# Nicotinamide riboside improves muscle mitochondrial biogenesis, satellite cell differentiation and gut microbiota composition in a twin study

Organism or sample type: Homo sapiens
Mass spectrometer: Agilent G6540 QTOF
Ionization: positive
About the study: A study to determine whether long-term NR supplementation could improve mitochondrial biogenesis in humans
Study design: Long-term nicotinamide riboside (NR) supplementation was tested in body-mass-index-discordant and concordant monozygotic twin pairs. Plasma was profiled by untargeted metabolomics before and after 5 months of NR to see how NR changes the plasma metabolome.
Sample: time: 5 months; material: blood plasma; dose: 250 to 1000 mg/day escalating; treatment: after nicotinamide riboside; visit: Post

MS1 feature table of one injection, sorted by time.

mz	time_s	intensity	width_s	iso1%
210.161	227	4.0e2	20	-
336.316	227	9.5e2	23	-
199.130	227	6.8e2	10	-
172.095	227	5.4e2	6	-
147.048	227	5.0e2	3	-
243.206	227	4.6e2	13	-
126.110	227	4.2e2	5	-
164.074	228	1.1e3	5	-
156.112	228	4.2e2	5	-
169.134	228	3.9e2	6	-
213.145	228	5.5e2	10	-
150.127	228	4.4e2	3	-
266.152	228	4.3e2	12	-
454.376	228	4.1e2	11	-
585.476	229	5.0e2	20	-
540.447	230	1.6e3	53	-
395.356	230	1.3e3	35	-
229.198	230	6.0e2	19	-
422.348	230	4.3e2	15	-
425.366	230	7.7e2	15	-
628.499	230	6.7e2	50	-
557.448	230	5.7e2	2	-
565.566	230	5.7e2	24	-
195.185	230	5.0e2	23	-
614.484	231	1.5e3	51	-
282.279	231	6.6e2	21	-
142.096	231	4.4e2	6	-
398.371	231	3.7e2	4	-
570.458	231	2.2e3	72	-
96.922	231	7.8e2	32	-
381.340	231	5.9e2	10	-
153.138	231	5.2e2	14	-
601.476	231	4.4e2	10	-
322.717	231	3.8e2	4	-
452.394	232	2.3e3	55	-
663.454	232	2.1e3	33	54
483.408	232	1.3e3	53	-
333.301	233	8.0e2	4	-
262.252	233	7.6e2	8	-
428.383	233	6.3e2	15	-
365.345	233	5.1e2	18	-
422.309	233	3.8e2	4	-
496.421	233	2.1e3	44	-
527.435	233	1.3e3	46	-
464.191	233	8.3e2	7	-
351.329	233	6.5e2	22	-
59.060	233	3.7e2	17	-
244.191	234	1.3e3	31	-
131.163	234	5.7e2	23	-
223.217	234	5.7e2	11	-
402.098	234	5.5e2	13	-
281.090	234	4.7e2	12	-
358.093	234	4.7e2	13	-
385.348	234	4.6e2	4	-
312.326	235	1.1e3	29	-
109.076	235	5.9e2	5	-
440.375	235	4.0e2	6	-
377.326	235	1.1e3	54	-
428.338	235	8.7e2	21	-
226.180	235	7.3e2	6	-
309.297	235	5.7e2	5	-
347.318	235	5.0e2	14	-
228.196	236	2.2e3	27	-
200.129	236	6.5e2	8	-
396.357	236	5.1e2	5	-
98.919	236	4.9e2	14	-
81.987	236	4.0e2	6	-
439.383	236	1.5e3	43	-
497.424	236	7.8e2	12	-
181.133	236	6.5e2	16	-
702.535	236	6.4e2	28	-
139.050	236	5.1e2	9	-
141.066	237	1.6e3	5	-
384.347	237	1.4e3	7	-
251.185	237	8.2e2	24	-
158.153	237	6.2e2	16	-
672.521	237	4.1e2	10	-
364.341	238	1.4e3	71	-
571.460	238	9.4e2	50	-
285.298	238	7.6e2	9	-
242.225	238	6.0e2	8	-
213.196	238	6.0e2	14	-
257.223	238	5.9e2	25	-
213.143	238	5.9e2	4	-
344.227	238	4.9e2	6	-
372.274	238	4.3e2	11	-
123.055	238	4.2e2	7	-
199.179	238	3.9e2	7	-
540.443	238	1.4e3	4	-
272.231	238	6.0e2	8	-
688.520	238	5.3e2	34	-
289.292	238	4.2e2	10	-
210.159	238	4.0e2	4	-
512.416	239	2.2e3	48	34
584.473	239	1.1e3	44	-
300.203	239	6.2e2	7	-
283.173	239	5.3e2	9	-
454.371	239	4.1e2	4	-
710.206	239	4.1e2	13	-
424.363	239	2.4e3	61	-
256.176	239	6.6e2	4	-
385.353	239	5.2e2	5	-
364.307	239	4.7e2	13	-
408.329	239	4.0e2	9	-
124.087	240	2.3e3	61	-
266.223	240	1.0e3	12	-
142.097	240	5.9e2	5	-
171.150	240	5.0e2	17	-
208.169	240	4.0e2	6	-
746.559	240	3.8e2	6	-
288.290	241	2.1e3	51	-
672.521	241	5.8e2	12	-
440.386	241	4.8e2	7	-
506.216	241	4.2e2	4	-
556.442	241	1.5e3	59	-
537.536	241	9.1e2	62	-
601.314	241	5.1e2	5	-
239.149	242	8.4e2	26	-
316.321	242	7.1e2	24	-
659.514	242	4.7e2	26	-
157.046	242	4.6e2	4	-
143.118	243	1.0e3	20	-
203.064	243	7.8e2	33	-
469.391	243	7.5e2	7	-
410.354	243	3.9e2	4	-
273.121	244	5.5e2	2	-
195.185	244	5.1e2	8	-
365.343	244	4.4e2	5	-
322.285	244	8.2e2	20	-
242.222	244	7.4e2	5	-
158.040	244	4.9e2	6	-
257.147	245	1.2e3	4	-
199.130	245	7.2e2	38	-
197.129	245	4.6e2	6	-
153.138	245	4.2e2	20	-
179.004	246	8.6e2	5	-
141.102	246	4.6e2	24	-
402.098	246	3.8e2	6	-
195.148	247	5.5e2	21	-
234.221	247	4.7e2	9	-
356.078	247	4.7e2	5	-
300.201	247	5.2e2	7	-
658.509	248	9.0e2	38	-
237.169	248	5.2e2	10	-
309.227	248	4.3e2	7	-
157.134	249	6.6e2	21	-
181.171	249	5.2e2	15	-
227.174	249	1.3e3	39	-
212.144	249	1.2e3	45	-
382.378	249	7.0e2	8	-
114.091	249	5.6e2	8	-
127.087	249	4.9e2	5	-
175.072	250	1.4e3	5	-
146.092	250	1.1e3	3	-
152.070	250	1.0e3	4	-
336.314	250	8.1e2	5	-
183.150	250	4.9e2	6	-
319.283	250	4.1e2	10	-
129.102	250	8.6e2	34	-
392.289	250	6.0e2	9	-
214.181	250	6.0e2	2	-
272.233	250	4.2e2	5	-
256.175	251	4.6e2	3	-
244.264	251	4.3e2	5	-
208.169	252	4.8e2	12	-
157.169	252	3.8e2	9	-
84.081	252	1.4e3	5	-
359.121	252	6.1e2	9	-
484.406	252	5.1e2	13	-
196.141	252	4.1e2	4	-
391.284	253	1.5e3	34	-
679.512	253	9.0e2	19	56
285.296	253	5.1e2	10	-
242.223	253	7.6e2	11	-
496.339	253	7.2e2	13	51
453.396	253	6.8e2	12	-
90.935	253	5.5e2	7	-
557.444	253	5.4e2	20	-
169.133	253	5.1e2	10	-
410.345	253	4.2e2	4	-
246.108	254	1.5e3	3	-
312.154	254	1.0e3	4	-
168.122	254	8.5e2	19	-
239.150	254	6.8e2	9	-
282.280	254	6.5e2	13	-
363.310	254	6.3e2	34	-
174.124	254	6.0e2	11	-
243.207	254	6.0e2	12	-
149.060	255	2.1e3	4	-
131.049	255	1.9e3	4	-
114.065	255	8.8e2	4	-
210.050	255	7.0e2	4	-
103.054	255	6.7e2	5	-
156.112	255	5.0e2	13	-
295.210	255	4.6e2	5	-
402.099	255	4.1e2	4	-
710.209	255	3.8e2	5	-
175.108	255	1.4e3	32	-
258.108	255	9.4e2	6	-
828.529	255	7.7e2	4	54
351.329	255	7.0e2	10	-
243.134	255	6.2e2	13	-
139.050	255	5.3e2	20	-
251.153	255	5.2e2	3	-
452.357	255	3.8e2	11	-
312.230	256	1.3e3	4	-
210.161	256	7.2e2	33	-
193.142	256	6.9e2	26	-
453.401	256	6.6e2	7	-
358.093	256	5.9e2	13	-
222.112	256	5.7e2	12	-
195.150	256	4.2e2	5	-
59.060	257	6.8e2	12	-
300.204	257	5.3e2	7	-
688.517	257	5.1e2	10	-
208.134	257	4.7e2	14	-
565.566	257	6.1e2	25	-
454.373	257	4.0e2	9	-
333.301	258	7.5e2	4	-
172.099	258	5.2e2	4	-
337.144	258	1.6e3	8	-
502.244	258	1.2e3	3	46
394.164	258	1.0e3	6	-
469.437	258	6.0e2	5	-
385.349	258	4.2e2	17	-
428.336	259	7.5e2	11	-
495.237	259	6.5e2	4	-
527.438	259	6.1e2	6	-
211.143	259	5.0e2	16	-
483.178	259	4.7e2	2	-
266.107	259	4.2e2	8	-
794.550	260	9.8e2	5	56
408.183	260	7.0e2	2	-
145.985	260	6.4e2	18	-
364.144	260	6.4e2	8	-
229.197	260	5.9e2	4	-
381.342	260	5.7e2	23	-
156.115	260	5.3e2	5	-
364.307	260	5.1e2	7	-
430.163	261	5.1e2	10	-
128.119	261	4.5e2	9	-
424.201	261	4.3e2	2	-
249.062	261	2.3e3	4	19
130.065	261	2.0e3	4	-
170.061	261	1.5e3	3	-
115.055	261	1.4e3	5	-
375.099	261	1.2e3	7	-
142.065	261	1.1e3	4	-
432.122	261	9.9e2	4	-
702.164	261	9.8e2	2	-
281.113	261	9.4e2	4	-
265.035	261	9.0e2	4	-
688.168	261	8.4e2	3	-
598.255	261	8.1e2	4	-
218.093	261	6.9e2	3	-
475.134	261	6.7e2	4	-
870.280	261	5.1e2	2	-
542.432	261	4.8e2	2	-
471.109	261	4.5e2	3	-
667.193	261	4.0e2	2	-
249.136	262	1.2e3	4	-
136.075	262	1.0e3	4	-
541.234	262	8.7e2	4	-
157.076	262	8.3e2	2	-
160.075	262	7.2e2	2	-
251.184	262	6.0e2	15	-
446.137	262	5.5e2	7	-
867.544	262	5.4e2	4	-
868.550	262	4.9e2	3	-
454.205	262	4.4e2	4	-
435.179	262	4.1e2	13	-
402.097	262	4.0e2	9	-
359.125	263	1.0e3	9	-
170.129	263	7.4e2	10	-
409.372	263	6.0e2	22	-
196.024	263	4.8e2	7	-
115.087	263	1.8e3	4	-
111.092	264	6.3e2	20	-
122.094	264	4.4e2	4	-
213.197	264	7.8e2	4	-
378.326	264	6.1e2	43	-
227.171	265	8.4e2	6	-
615.487	265	5.7e2	29	-
382.378	266	7.6e2	4	-
237.234	266	6.1e2	3	-
111.056	266	4.3e2	12	-
172.098	266	3.8e2	3	-
244.195	266	6.5e2	5	-
224.176	266	4.1e2	21	-
105.042	266	3.9e2	10	-
359.123	267	1.2e3	4	-
380.256	267	4.0e2	4	-
382.380	268	7.8e2	4	-
142.098	268	5.9e2	21	-
109.076	268	5.6e2	9	-
392.288	268	4.4e2	12	-
707.492	268	7.6e2	11	-
171.149	268	5.8e2	8	-
453.400	268	4.6e2	17	-
428.335	268	4.3e2	4	-
435.323	269	4.8e2	10	-
396.358	269	4.4e2	14	-
155.118	269	4.3e2	7	-
96.920	269	4.1e2	6	-
192.138	269	2.0e3	54	-
239.149	269	7.8e2	19	-
644.489	269	5.0e2	6	-
223.154	269	4.3e2	9	-
263.139	270	1.1e3	2	-
102.092	270	6.9e2	2	-
282.279	270	6.2e2	15	-
665.459	270	3.8e2	10	-
316.321	271	6.1e2	13	-
497.420	271	4.6e2	9	-
410.347	271	3.8e2	9	-
105.954	271	9.9e2	20	-
160.037	272	6.1e2	3	-
145.076	272	5.3e2	5	-
358.095	272	5.2e2	10	-
289.291	272	4.9e2	15	-
295.214	272	4.0e2	10	-
628.498	272	4.9e2	16	-
257.223	273	4.8e2	9	-
285.300	273	3.9e2	13	-
224.128	274	1.3e3	16	-
794.549	274	8.1e2	6	72
162.124	274	6.7e2	15	-
69.070	274	5.8e2	3	-
385.348	274	5.4e2	4	-
359.124	274	9.5e2	7	-
244.191	274	8.8e2	11	-
237.232	274	6.8e2	11	-
145.097	274	5.7e2	8	-
312.154	274	5.1e2	7	-
114.056	275	1.6e3	5	-
193.144	275	8.9e2	7	-
202.181	275	5.1e2	13	-
469.397	275	4.3e2	6	-
96.923	275	4.1e2	4	-
169.096	275	3.8e2	6	-
204.124	275	6.9e2	7	-
272.234	275	6.1e2	7	-
435.320	275	5.7e2	7	-
103.955	276	2.1e3	51	-
243.132	276	4.7e2	14	-
203.063	276	4.3e2	10	-
195.186	277	5.8e2	6	-
378.330	277	5.4e2	8	-
145.985	277	5.3e2	12	-
541.445	277	4.8e2	14	-
398.372	277	3.7e2	4	-
470.216	277	2.1e3	2	-
143.118	277	1.1e3	2	-
130.050	277	8.1e2	4	-
180.049	277	7.6e2	13	-
114.066	277	5.5e2	4	-
300.207	277	4.0e2	2	-
158.067	278	1.5e3	10	-
428.337	278	7.8e2	10	-
363.311	278	6.1e2	16	-
557.441	278	4.2e2	4	-
227.175	279	1.3e3	12	-
156.112	279	5.9e2	6	-
197.128	279	4.9e2	9	-
204.125	279	4.6e2	2	-
392.284	279	4.5e2	5	-
155.118	279	3.9e2	4	-
213.144	279	5.8e2	6	-
256.174	279	4.9e2	4	-
150.113	279	4.2e2	6	-
430.164	279	4.0e2	3	-
708.493	279	4.0e2	5	-
382.379	280	1.0e3	7	-
230.157	280	8.3e2	4	-
241.155	280	7.3e2	12	-
316.319	280	6.6e2	4	-
571.456	280	5.6e2	4	-
162.124	280	5.1e2	5	-
237.171	280	5.0e2	12	-
497.426	280	3.9e2	5	-
80.947	280	1.1e3	5	-
413.265	281	1.1e3	2	-
360.321	282	9.2e2	2	-
443.334	282	1.1e3	9	-
355.281	282	1.1e3	4	-
429.316	282	9.3e2	3	-
457.350	282	8.1e2	3	-
1552.701	282	8.1e2	7	-
487.357	282	6.8e2	5	-
282.119	283	2.3e3	6	-
736.853	283	6.3e2	6	-
77.070	283	5.4e2	6	-
1315.249	283	5.0e2	8	-
907.327	283	4.9e2	9	-
304.101	283	1.2e3	4	-
1043.800	283	9.5e2	10	-
132.003	284	2.2e3	6	-
166.086	284	1.6e3	5	-
839.836	284	9.4e2	9	50
531.385	284	6.1e2	6	-
